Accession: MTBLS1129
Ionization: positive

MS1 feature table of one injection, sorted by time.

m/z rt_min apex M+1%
512.902 2.89 2.7e3 97
360.188 2.89 2.5e3 68
176.552 2.89 2.5e3 -
804.365 2.89 2.3e3 83
256.951 2.89 2.3e3 -
539.779 2.89 2.2e3 67
787.824 2.89 2.1e3 -
394.416 2.89 2.0e3 -
499.596 2.89 2.0e3 -
452.279 2.89 5.0e3 49
577.553 2.89 4.9e3 -
577.299 2.89 3.7e3 95
580.829 2.89 2.6e3 -
416.752 2.89 2.3e3 -
257.979 2.90 7.5e3 -
523.268 2.90 5.7e3 58
562.626 2.90 5.2e3 89
416.244 2.90 5.0e3 21
407.742 2.90 3.2e3 51
302.926 2.90 1.9e3 -
445.257 2.90 2.0e3 -
681.376 2.91 2.1e3 65
733.328 2.91 4.0e3 76
462.742 2.91 3.6e3 51
145.000 2.91 2.2e3 -
581.315 2.91 2.1e3 -
257.975 2.92 7.5e3 -
423.258 2.92 6.9e3 47
626.826 2.92 1.9e3 93
583.797 2.92 4.0e3 -
572.813 2.93 5.9e3 55
394.857 2.93 3.0e3 39
408.740 2.93 2.8e3 47
515.802 2.93 2.7e3 -
591.788 2.93 2.3e3 78
627.673 2.93 9.5e3 111
471.760 2.93 4.8e3 -
480.495 2.93 2.8e3 -
640.321 2.93 2.5e3 89
480.744 2.93 2.5e3 -
603.999 2.93 2.2e3 126
532.619 2.94 3.7e3 87
533.282 2.94 2.2e3 -
389.196 2.94 2.1e3 76
575.307 2.94 2.0e3 -
483.759 2.94 2.0e3 -
562.288 2.94 1.9e3 -
515.952 2.94 3.0e3 103
528.788 2.94 2.6e3 66
219.896 2.94 2.1e3 -
419.718 2.94 2.0e3 -
514.802 2.95 8.9e3 -
621.835 2.95 5.2e3 70
441.268 2.95 4.0e3 -
629.824 2.95 2.3e3 81
272.933 2.95 8.9e3 -
448.212 2.95 7.4e3 66
412.885 2.95 4.9e3 68
618.824 2.95 4.3e3 79
661.315 2.95 2.8e3 73
671.811 2.95 2.2e3 100
554.063 2.96 2.6e3 -
375.170 2.96 2.5e3 -
258.130 2.96 2.5e3 -
808.828 2.96 3.6e3 75
499.891 2.96 3.1e3 84
743.337 2.96 2.9e3 109
571.331 2.96 2.9e3 52
236.999 2.96 2.6e3 -
375.420 2.96 2.2e3 -
552.209 2.97 2.4e3 73
441.509 2.97 2.4e3 -
523.260 2.97 2.1e3 -
564.358 2.97 9.5e3 23
569.311 2.97 3.9e3 -
282.903 2.97 3.5e3 -
606.842 2.97 3.5e3 59
613.309 2.97 2.3e3 69
588.342 2.97 2.0e3 77
531.732 2.98 5.1e3 65
613.315 2.98 2.5e3 65
583.816 2.98 2.1e3 -
276.126 2.98 4.1e3 -
245.917 2.98 2.2e3 -
611.971 2.99 4.6e3 119
441.295 2.99 4.3e3 59
450.930 2.99 2.0e3 86
459.229 3.00 9.2e3 59
459.479 3.00 8.4e3 -
555.354 3.00 3.9e3 -
374.233 3.00 2.6e3 -
258.133 3.00 2.2e3 -
459.979 3.00 2.0e3 -
437.249 3.00 3.8e3 42
219.150 3.00 2.2e3 -
245.914 3.00 2.1e3 -
553.296 3.01 4.8e3 52
177.951 3.01 2.4e3 -
188.920 3.02 9.9e3 -
231.907 3.02 7.4e3 -
88.023 3.02 6.1e3 -
280.098 3.02 6.0e3 -
100.113 3.02 4.5e3 -
361.869 3.02 2.5e3 -
539.959 3.02 6.0e3 95
507.775 3.02 4.4e3 58
508.025 3.02 4.3e3 -
809.433 3.02 1.9e3 101
535.555 3.03 3.2e3 82
496.613 3.03 3.1e3 -
783.853 3.03 7.8e3 83
608.385 3.03 6.3e3 27
472.773 3.03 5.1e3 59
496.285 3.03 3.8e3 -
523.302 3.03 3.7e3 90
613.341 3.03 2.5e3 -
566.600 3.04 3.1e3 92
236.070 3.04 2.2e3 -
425.202 3.04 2.1e3 -
145.006 3.04 1.9e3 -
219.900 3.04 2.1e3 -
548.276 3.04 2.0e3 -
830.420 3.05 3.3e3 108
257.975 3.05 7.0e3 23
236.999 3.05 2.6e3 -
646.843 3.06 8.7e3 63
527.761 3.06 2.9e3 88
779.897 3.06 9.8e3 84
532.916 3.06 6.3e3 85
282.907 3.06 3.4e3 -
399.941 3.06 3.3e3 46
400.189 3.06 3.2e3 -
798.871 3.06 2.3e3 94
658.336 3.06 2.1e3 -
539.792 3.07 5.3e3 -
719.379 3.07 2.5e3 107
486.885 3.07 1.9e3 -
609.559 3.08 6.5e3 103
540.039 3.08 6.1e3 -
817.936 3.08 3.0e3 96
490.931 3.08 2.9e3 -
147.037 3.08 2.1e3 -
609.807 3.08 7.8e3 40
481.235 3.08 5.5e3 93
443.773 3.08 3.5e3 50
558.611 3.08 2.7e3 -
812.407 3.08 2.6e3 126
491.940 3.09 5.7e3 90
627.646 3.09 3.4e3 107
736.383 3.09 2.8e3 -
721.350 3.09 2.0e3 72
257.979 3.09 6.9e3 -
491.260 3.09 5.6e3 66
834.979 3.09 4.8e3 83
569.640 3.09 4.3e3 93
736.874 3.09 4.2e3 89
627.653 3.09 4.0e3 91
652.413 3.09 3.7e3 29
427.480 3.09 3.6e3 39
427.729 3.09 3.3e3 -
627.327 3.09 1.9e3 -
541.786 3.10 4.2e3 59
427.734 3.10 2.9e3 -
558.328 3.10 4.9e3 60
326.067 3.10 2.4e3 -
249.918 3.10 2.0e3 -
590.817 3.11 2.9e3 77
808.442 3.11 4.9e3 80
600.350 3.11 4.0e3 59
472.277 3.11 2.2e3 -
539.630 3.12 1.0e4 56
497.210 3.12 4.9e3 86
593.824 3.12 3.5e3 84
167.549 3.12 3.4e3 -
651.326 3.12 3.0e3 77
536.566 3.12 2.3e3 68
745.313 3.12 2.0e3 74
489.732 3.12 5.0e3 54
552.303 3.12 4.0e3 65
536.052 3.13 4.5e3 -
326.824 3.13 4.1e3 51
451.219 3.13 3.5e3 -
714.407 3.13 2.9e3 74
675.632 3.13 2.8e3 77
940.515 3.13 2.6e3 50
535.806 3.13 4.0e3 -
556.325 3.13 3.6e3 -
236.073 3.13 2.1e3 -
680.356 3.13 2.1e3 -
298.037 3.14 2.4e3 -
696.437 3.14 2.2e3 -
257.975 3.15 7.3e3 -
713.423 3.15 5.3e3 -
776.833 3.15 3.8e3 75
713.685 3.15 3.4e3 117
271.913 3.15 2.7e3 -
357.214 3.15 2.4e3 36
724.347 3.15 2.1e3 74
559.344 3.16 4.4e3 -
173.079 3.16 3.2e3 -
